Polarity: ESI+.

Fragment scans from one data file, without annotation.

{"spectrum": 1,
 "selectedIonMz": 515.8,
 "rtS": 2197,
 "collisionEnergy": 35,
 "ms2": {"175.0": 23, "242.2": 22, "257.2": 23, "271.1": 21, "330.8": 23, "440.8": 42, "441.8": 33, "444.0": 32, "446.9": 26, "451.8": 43, "455.5": 47, "456.5": 23, "471.9": 41, "473.2": 36, "497.0": 47, "497.9": 100, "498.5": 87, "499.4": 41, "500.7": 51, "506.5": 77, "507.4": 48, "515.9": 66}}

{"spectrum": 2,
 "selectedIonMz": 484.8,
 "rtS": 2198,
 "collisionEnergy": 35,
 "ms2": {"351.1": 17, "357.1": 20, "358.2": 30, "411.3": 17, "412.2": 20, "417.9": 20, "421.0": 18, "424.0": 21, "425.1": 18, "427.3": 15, "428.4": 25, "439.9": 24, "441.0": 27, "442.0": 26, "464.5": 24, "466.4": 67, "467.2": 88, "469.5": 23, "471.8": 21, "475.1": 100, "475.9": 43, "485.0": 18}}

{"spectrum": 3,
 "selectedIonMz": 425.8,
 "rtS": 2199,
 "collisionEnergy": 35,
 "ms2": {"334.8": 73, "351.2": 27, "352.0": 37, "353.0": 44, "365.0": 34, "381.0": 53, "381.9": 96, "382.9": 35, "383.8": 26, "397.0": 26, "397.8": 31, "398.9": 23, "399.7": 27, "407.1": 100, "408.1": 89, "409.3": 28, "410.4": 45, "411.2": 31, "413.0": 23, "416.1": 78, "416.9": 96, "425.9": 51}}

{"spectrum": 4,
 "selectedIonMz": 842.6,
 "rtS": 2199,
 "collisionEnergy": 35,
 "ms2": {"254.3": 5, "255.2": 10, "272.1": 12, "282.1": 5, "353.2": 7, "368.4": 6, "385.3": 6, "436.2": 40, "440.2": 5, "454.2": 18, "472.3": 11, "482.3": 7, "508.5": 5, "535.4": 32, "553.4": 31, "571.5": 16, "654.6": 5, "672.6": 5, "780.6": 9, "798.6": 71, "824.6": 100, "825.6": 23}}

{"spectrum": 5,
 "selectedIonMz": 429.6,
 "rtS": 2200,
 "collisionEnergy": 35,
 "ms2": {"185.0": 4, "272.1": 3, "286.2": 2, "288.3": 18, "289.3": 2, "367.2": 3, "385.3": 6, "386.2": 1, "420.0": 100, "421.0": 6}}

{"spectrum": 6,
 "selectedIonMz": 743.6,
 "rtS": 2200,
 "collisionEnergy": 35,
 "ms2": {"254.0": 3, "255.1": 15, "272.3": 11, "320.3": 9, "337.2": 6, "426.4": 3, "436.2": 14, "454.3": 12, "472.5": 6, "664.5": 4, "669.2": 4, "669.9": 4, "680.4": 4, "681.5": 4, "682.6": 4, "699.5": 40, "725.5": 100, "726.5": 17, "727.6": 3, "730.4": 3, "731.3": 4, "734.2": 19}}

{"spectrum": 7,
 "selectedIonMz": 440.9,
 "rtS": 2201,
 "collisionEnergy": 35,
 "ms2": {"371.4": 3, "373.8": 3, "379.9": 21, "395.8": 4, "400.8": 3, "401.9": 20, "422.2": 2, "423.1": 4, "425.8": 11, "431.8": 100}}

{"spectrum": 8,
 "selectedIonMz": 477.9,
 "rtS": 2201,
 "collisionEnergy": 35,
 "ms2": {"351.0": 27, "402.1": 21, "403.9": 24, "404.8": 34, "405.8": 29, "409.3": 34, "410.5": 71, "411.4": 30, "417.0": 22, "418.1": 52, "418.9": 20, "420.0": 27, "434.0": 63, "457.5": 30, "459.7": 82, "460.4": 39, "461.6": 29, "463.1": 51, "467.4": 48, "468.2": 80, "468.9": 100, "477.7": 58}}

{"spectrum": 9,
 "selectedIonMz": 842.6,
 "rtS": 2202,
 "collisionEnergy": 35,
 "ms2": {"254.1": 4, "255.2": 11, "272.3": 13, "353.2": 7, "368.4": 4, "385.4": 7, "422.3": 5, "436.3": 41, "437.2": 4, "454.3": 18, "472.5": 11, "482.3": 6, "508.4": 5, "535.3": 36, "553.4": 29, "571.4": 13, "654.6": 4, "672.6": 6, "780.5": 7, "798.6": 72, "824.6": 100, "825.6": 27}}

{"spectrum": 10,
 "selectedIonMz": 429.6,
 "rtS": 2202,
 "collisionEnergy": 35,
 "ms2": {"185.0": 5, "272.2": 3, "286.2": 4, "288.3": 21, "289.4": 2, "357.4": 1, "367.2": 4, "385.3": 8, "386.3": 2, "410.9": 1, "412.2": 1, "419.9": 100, "420.6": 40}}

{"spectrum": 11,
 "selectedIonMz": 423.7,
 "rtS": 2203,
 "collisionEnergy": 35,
 "ms2": {"272.2": 1, "337.5": 2, "353.2": 1, "354.2": 2, "414.1": 100, "414.9": 4}}

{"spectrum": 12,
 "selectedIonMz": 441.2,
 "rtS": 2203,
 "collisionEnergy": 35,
 "ms2": {"371.4": 4, "373.8": 3, "379.8": 14, "380.4": 6, "384.1": 1, "395.8": 2, "401.1": 4, "402.0": 19, "422.8": 5, "423.5": 2, "426.0": 11, "432.0": 100, "433.0": 2}}
